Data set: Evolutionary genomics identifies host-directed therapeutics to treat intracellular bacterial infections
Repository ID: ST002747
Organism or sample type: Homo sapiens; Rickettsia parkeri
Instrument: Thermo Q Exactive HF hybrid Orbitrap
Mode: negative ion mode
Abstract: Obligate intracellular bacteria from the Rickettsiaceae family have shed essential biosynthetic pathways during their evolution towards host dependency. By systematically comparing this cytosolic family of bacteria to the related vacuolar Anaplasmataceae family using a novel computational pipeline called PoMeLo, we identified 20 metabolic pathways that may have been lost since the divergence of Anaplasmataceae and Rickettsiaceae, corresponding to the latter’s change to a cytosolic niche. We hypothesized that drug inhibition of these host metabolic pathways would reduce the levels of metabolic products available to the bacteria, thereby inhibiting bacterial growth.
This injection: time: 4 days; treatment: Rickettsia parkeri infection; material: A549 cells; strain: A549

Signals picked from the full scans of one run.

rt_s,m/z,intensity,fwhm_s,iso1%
466,672.4167,1.9e5,13,-
466,687.5583,1.0e6,5,-
466,673.5421,7.3e5,4,46
466,718.6372,7.1e5,6,47
466,637.5423,4.4e5,4,57
466,943.7014,3.9e5,7,-
466,714.5690,3.3e5,6,64
466,873.6298,2.6e5,3,-
466,902.7336,2.2e5,7,-
466,577.4152,2.1e5,11,-
467,903.6896,1.4e6,11,37
467,784.6197,9.7e5,17,-
467,731.5849,8.5e5,6,73
467,704.6209,7.6e5,5,-
467,681.5249,4.7e5,6,52
467,706.6309,4.3e5,5,-
467,1018.7430,3.1e5,4,-
467,878.6874,2.7e5,6,-
467,749.6508,2.5e5,7,-
467,623.5261,2.2e5,4,50
467,868.4462,2.2e5,4,-
467,1573.2957,2.0e5,6,-
467,735.6341,2.0e5,7,-
467,717.5688,7.2e5,7,46
467,1010.7532,5.5e5,10,-
468,888.6705,1.6e6,6,-
468,876.6795,1.3e6,8,-
468,849.6651,6.7e5,7,52
468,874.1834,2.1e5,3,-
468,748.6488,5.4e5,6,-
468,734.6326,3.7e5,6,-
468,852.4526,2.2e5,3,-
468,730.4123,6.4e5,5,42
468,911.6893,3.3e5,3,-
468,752.6394,3.1e5,4,-
468,882.4613,2.4e5,4,57
468,701.6218,2.2e5,4,-
469,877.6841,8.3e5,8,-
469,301.7958,4.7e5,5,-
469,707.6384,2.3e5,5,-
469,763.5776,2.2e5,8,-
469,805.6258,2.0e5,17,56
469,804.4505,8.1e5,5,-
469,785.6266,4.5e5,11,-
469,1036.7701,3.9e5,13,49
469,465.3251,2.5e5,10,-
469,897.7199,2.4e5,6,-
469,1059.7646,2.3e5,5,62
470,790.4348,9.7e5,4,44
470,898.6979,9.1e5,6,-
470,736.6099,3.6e5,4,62
470,663.5599,2.2e5,6,-
471,776.6032,1.2e6,4,57
471,700.5850,7.4e5,3,43
471,805.4534,3.8e5,4,-
471,738.6262,3.2e5,6,55
471,787.4359,2.2e5,4,60
471,493.3591,2.1e5,22,-
471,698.5870,1.7e6,4,-
471,301.7883,6.6e5,6,-
471,852.6952,5.5e5,5,-
471,459.3272,2.4e5,8,-
471,657.5504,2.2e5,4,-
472,900.6774,1.1e6,5,49
472,221.6827,4.2e5,5,-
472,918.6931,3.0e5,5,42
472,1110.9495,2.5e5,6,82
472,221.9334,2.4e5,6,-
472,954.7207,1.2e6,15,-
472,938.6967,4.4e5,5,-
472,996.6900,3.0e5,9,-
472,656.5555,2.7e5,5,-
472,683.5680,2.6e5,6,-
472,1082.9192,2.4e5,6,-
472,639.5568,2.2e5,7,-
472,979.7224,3.0e5,6,-
472,771.6457,2.9e5,12,-
472,887.1879,2.1e5,4,-
472,728.6431,2.0e5,5,51
473,850.6335,8.4e5,7,61
473,927.6838,5.3e5,11,-
473,221.6757,5.2e5,5,19
473,971.6720,4.2e5,5,60
473,950.7068,3.8e5,5,68
473,1120.8618,3.3e5,4,81
473,221.9265,2.8e5,5,-
473,222.4194,2.5e5,5,-
473,944.7080,2.4e5,5,-
473,885.6672,2.3e5,7,-
473,986.6616,1.3e6,5,69
473,966.6922,6.1e5,4,69
473,742.6573,3.9e5,7,56
473,1050.7067,3.3e5,5,74
473,958.7233,2.7e5,5,-
473,1083.9218,2.3e5,5,-
473,557.4943,1.9e5,5,-
474,745.6327,1.2e6,5,-
474,301.7915,6.3e5,4,-
474,655.5532,4.4e5,5,-
474,984.6791,3.1e5,5,-
474,223.0280,2.3e5,5,-
474,939.6982,2.3e5,5,-
474,222.4261,2.3e5,5,-
474,808.6239,8.2e5,16,59
474,477.4679,3.1e5,4,-
474,1036.6931,2.2e5,5,-
475,824.6194,8.0e5,7,51
475,822.6178,6.1e5,5,64
475,778.6130,4.8e5,6,53
475,641.5359,2.5e5,4,-
475,937.7063,2.3e5,7,-
475,1208.8272,2.2e5,4,82
475,559.3470,1.9e5,8,-
475,1035.7650,5.7e5,15,-
475,598.5171,2.2e5,12,-
475,682.5699,1.0e6,4,-
475,940.7042,7.8e5,12,-
475,708.5294,4.2e5,5,-
475,931.6734,2.4e5,10,74
475,1062.7835,2.2e5,13,-
475,586.3273,2.1e5,7,-
475,997.6931,2.0e5,9,-
476,684.5430,1.2e6,4,46
476,721.6129,9.9e5,4,-
476,664.5537,7.2e5,6,-
476,697.6111,6.3e5,4,-
476,780.5676,5.8e5,8,62
476,1010.7037,2.7e5,10,84
476,561.3040,2.5e5,8,-
476,861.6804,2.2e5,3,-
476,472.2401,2.2e5,4,-
476,702.5686,1.9e5,4,-
476,695.5961,1.2e6,4,55
476,751.6220,1.2e6,4,46
476,657.5246,8.8e5,4,49
476,710.5595,5.4e5,4,65
476,722.5589,3.1e5,4,48
476,671.5961,2.9e5,4,41
476,724.6031,2.7e5,4,-
476,774.6011,1.9e5,4,-
477,776.6037,4.2e5,5,-
477,667.5533,1.6e6,6,42
477,719.5847,7.7e5,5,42
477,683.5399,3.1e5,4,-
477,665.5587,3.1e5,5,-
478,678.6044,3.8e5,6,-
478,652.5252,2.0e5,5,-
479,806.5980,1.6e6,6,64
479,899.6913,1.4e6,5,56
479,700.5854,1.1e6,5,41
479,888.6704,4.3e5,5,-
479,901.7434,3.8e5,5,-
479,1341.8862,2.6e5,4,53
479,1002.7538,2.5e5,4,-
479,837.7013,2.2e5,7,-
479,726.5433,2.0e5,5,-
479,662.6099,1.9e6,5,-
479,760.6084,1.6e6,6,45
479,693.5715,1.4e6,9,55
479,708.6157,1.1e6,6,-
479,908.6379,6.8e5,9,61
479,786.6300,6.7e5,6,-
479,788.6392,4.9e5,5,-
479,978.7219,4.6e5,7,-
479,747.6263,4.3e5,6,-
479,641.5846,4.2e5,5,36
479,894.6206,3.8e5,6,39
479,829.6441,3.6e5,6,-
479,738.6271,3.0e5,7,-
479,1330.2143,2.5e5,4,-
479,801.6831,2.0e5,3,-
479,972.8066,2.0e5,4,-
479,732.6286,2.0e5,3,-
479,770.6434,1.9e5,2,-
480,638.6104,7.2e5,5,55
480,1085.7795,6.3e5,8,87
480,624.5952,5.2e5,5,-
480,879.7047,4.6e5,5,50
480,878.6572,4.3e5,6,-
480,737.6499,3.0e5,5,-
480,882.7051,1.7e6,6,64
480,708.5866,9.0e5,8,-
480,301.7937,8.0e5,5,-
480,1474.2541,4.8e5,4,93
480,964.7079,3.6e5,6,-
480,772.3630,2.4e5,4,-
480,796.6251,2.1e5,9,-
480,780.3937,1.8e6,5,47
480,836.6979,5.1e5,4,-
480,770.6079,4.8e5,8,52
480,787.6335,3.2e5,6,-
480,771.3684,2.9e5,5,-
481,828.6412,1.8e6,7,-
481,690.5725,8.8e5,7,40
481,777.3947,6.8e5,5,45
481,898.7321,6.2e5,5,-
481,720.6162,3.0e5,6,-
481,789.6426,2.2e5,4,-
481,709.2690,2.1e5,3,-
481,876.6501,1.7e6,6,63
481,939.6949,8.8e5,6,-
481,849.6636,7.5e5,6,-
481,940.7995,3.6e5,6,-
481,1020.6961,2.7e5,6,71
481,625.5976,2.6e5,4,-
481,868.4469,2.5e5,3,-
481,882.4623,2.5e5,3,-
481,984.7435,2.1e5,5,-
481,958.7906,2.0e5,5,97
482,621.6019,9.1e5,5,18
482,770.3647,6.0e5,6,-
482,1448.2396,4.2e5,4,130
482,796.4129,3.7e5,5,-
482,957.7286,3.2e5,5,-
482,774.6258,2.9e5,4,-
482,418.3256,2.8e5,7,-
482,1354.2555,2.5e5,4,91
482,764.6417,2.4e5,7,63
482,1331.2166,2.2e5,4,101
482,912.7688,2.0e5,5,-
482,894.3718,4.5e5,6,54
482,1061.7802,3.8e5,11,-
482,943.7167,3.4e5,13,-
482,885.4362,2.6e5,5,-
482,1499.2584,2.4e5,4,92
482,1111.7948,2.1e5,9,103
482,353.2002,2.1e5,12,-
483,852.6475,1.9e6,10,32
483,938.6920,1.6e6,5,-
483,812.6883,4.5e5,5,-
483,782.3965,2.2e5,4,-
483,620.5989,1.4e6,5,-
483,924.6760,4.9e5,5,60
483,544.4411,3.4e5,4,-
483,834.6400,3.3e5,6,-
484,673.6264,1.5e6,6,49
484,734.5954,4.9e5,7,41
484,1034.7114,2.8e5,7,77
484,970.6687,2.7e5,7,-
484,894.7169,4.9e5,6,58
484,932.6376,3.5e5,4,68
484,712.6433,3.3e5,4,-
484,781.5828,2.9e5,4,-
484,722.4267,2.1e5,4,-
485,704.6322,7.8e5,5,62
485,734.6427,3.6e5,2,-
485,714.6514,2.4e5,5,-
485,810.5948,2.3e5,5,63
485,764.6033,2.2e5,6,53
485,918.6227,2.1e5,5,-
485,756.6637,4.6e5,6,49
485,669.6064,2.1e5,3,-
486,664.6283,1.8e6,5,54
486,718.6370,1.5e6,6,53
486,640.5816,2.7e5,4,-
486,745.6332,2.6e5,6,-
486,898.6926,7.6e5,7,-
486,985.7493,4.0e5,8,-
487,912.7088,1.2e6,6,60
487,708.6081,1.0e6,4,-
487,890.6953,4.2e5,5,-
487,672.6306,3.2e5,5,-
487,559.3476,2.1e5,17,-
487,969.7293,6.5e5,5,59
487,956.7169,3.4e5,4,-
487,715.6385,3.3e5,2,-
487,833.6176,2.6e5,4,-
487,1011.7648,1.6e6,7,-
487,882.6227,6.7e5,6,57
487,872.6769,5.3e5,6,-
488,807.6011,7.3e5,6,-
488,938.7253,2.7e5,4,86
488,868.6063,2.5e5,6,48
488,731.6549,8.5e5,6,-
489,1012.7684,1.1e6,7,36
489,942.7192,5.5e5,6,-
489,710.5574,3.1e5,10,-
489,980.7367,2.7e5,6,-
489,924.7129,2.0e5,5,-
490,739.6220,1.1e6,6,43
490,803.6293,2.2e5,6,-
490,708.5851,2.2e5,2,-
491,886.6975,1.8e6,11,-
491,903.6871,1.6e6,6,59
491,862.6928,9.3e5,5,49
491,982.7171,6.2e5,5,64
491,968.7000,3.9e5,5,-
491,849.6800,3.7e5,6,-
491,673.4820,2.9e5,50,-
491,509.3522,2.4e5,34,-
491,1037.7806,1.4e6,10,69
491,840.6928,1.1e6,5,59
491,876.6686,1.0e6,5,66
491,301.7879,3.2e5,4,-
492,914.7248,1.1e6,7,55
492,848.6764,7.0e5,7,-
492,808.6241,6.5e5,6,50
492,838.6357,2.0e5,5,59
493,960.7444,8.0e5,5,59
493,917.7403,3.4e5,5,50
493,472.2402,2.0e5,9,-
493,1039.7873,3.7e5,10,-
493,1222.8410,2.9e5,6,89
493,956.6927,2.6e5,7,87
493,708.5299,2.1e5,9,-
494,874.6915,1.6e6,8,86
494,970.7107,3.2e5,6,68
494,986.7606,2.9e5,8,80
494,940.7422,2.4e5,7,61
494,926.7249,2.3e5,8,60
494,684.6074,5.9e5,3,-
494,832.6143,3.7e5,5,-
494,691.6381,3.3e5,5,-
494,892.6852,2.5e5,12,-
495,708.6083,7.8e5,5,-
495,872.7236,6.6e5,6,-
495,508.3499,5.7e5,34,-
495,709.6518,4.8e5,5,-
495,1063.7962,4.6e5,13,-
495,716.5852,3.3e5,5,54
495,658.5925,3.9e5,5,43
495,683.6400,3.3e5,5,-
495,1317.8869,1.8e6,6,72
495,685.6133,1.6e6,5,47
495,736.5767,4.0e5,5,57
495,858.7026,3.6e5,8,-
495,715.6379,2.8e5,6,-
495,833.6174,2.5e5,5,-
496,733.6006,8.7e5,5,47
496,719.5853,6.1e5,6,56
496,668.6215,4.6e5,6,43
496,689.5733,2.2e5,5,-
496,1064.7998,3.3e5,13,-
496,759.6143,2.5e5,9,-
497,806.5985,9.1e5,5,56
497,682.6366,7.3e5,5,-
497,1367.8936,5.7e5,6,47
497,840.6505,5.0e5,7,55
497,1339.8688,4.0e5,6,68
497,690.6232,3.8e5,5,-
497,789.5496,2.6e5,19,36
497,872.6400,2.4e5,17,-
497,758.6081,2.2e5,4,-
497,684.5897,8.8e5,5,-
497,760.6094,6.0e5,5,-
497,646.6148,5.9e5,6,-
498,724.6295,1.4e6,2,-
498,730.6402,1.2e6,9,41
498,739.6226,6.9e5,6,53
498,1394.9210,5.4e5,7,-
499,689.6216,9.7e5,7,-
499,726.6190,6.0e5,5,-
499,866.6272,4.6e5,6,57
499,752.6774,2.5e5,5,40
499,1447.8871,2.0e5,4,79
499,1365.8843,1.3e6,6,77
499,671.4467,4.8e5,6,73
499,709.6459,3.1e5,4,-
499,696.6084,8.6e5,5,-
499,1393.9141,5.5e5,12,-
499,301.7866,5.4e5,3,-
499,836.6558,4.4e5,6,52
499,966.7202,4.4e5,6,64
499,980.7346,3.9e5,5,76
499,465.4677,2.3e5,5,-
499,820.6105,2.1e5,5,-
499,892.6424,2.1e5,6,-
500,703.6380,4.8e5,4,34
500,860.6756,4.0e5,6,51
500,713.6431,3.2e5,6,-
500,744.6639,3.0e5,6,59
500,660.6305,2.8e5,5,-
500,814.6346,1.2e6,6,49
500,750.6667,1.2e6,5,42
500,887.6935,7.7e5,4,-
500,736.6492,6.9e5,4,59
500,774.6271,3.7e5,4,40
500,780.6278,3.5e5,6,-
500,824.6993,2.6e5,5,-
500,1450.2553,2.2e5,3,72
500,952.7083,2.2e5,5,41
500,746.5512,2.2e5,6,68
500,223.0281,1.9e5,5,-
501,677.6215,1.5e6,6,27
501,870.7060,9.6e5,5,54
501,690.6426,6.4e5,5,57
501,864.6497,3.9e5,6,-
501,805.6434,3.2e5,5,-
501,913.7044,3.1e5,12,-
501,670.5924,1.9e6,7,45
501,806.6517,9.5e5,6,-
501,634.6146,8.9e5,5,50
501,958.8092,2.6e5,6,-
501,976.8037,2.0e5,6,-
502,704.6073,4.3e5,6,-
502,301.7945,4.1e5,4,-
502,705.6609,2.8e5,3,-
502,718.6480,8.9e5,6,50
502,804.6415,7.0e5,6,-
502,794.5993,6.3e5,6,72
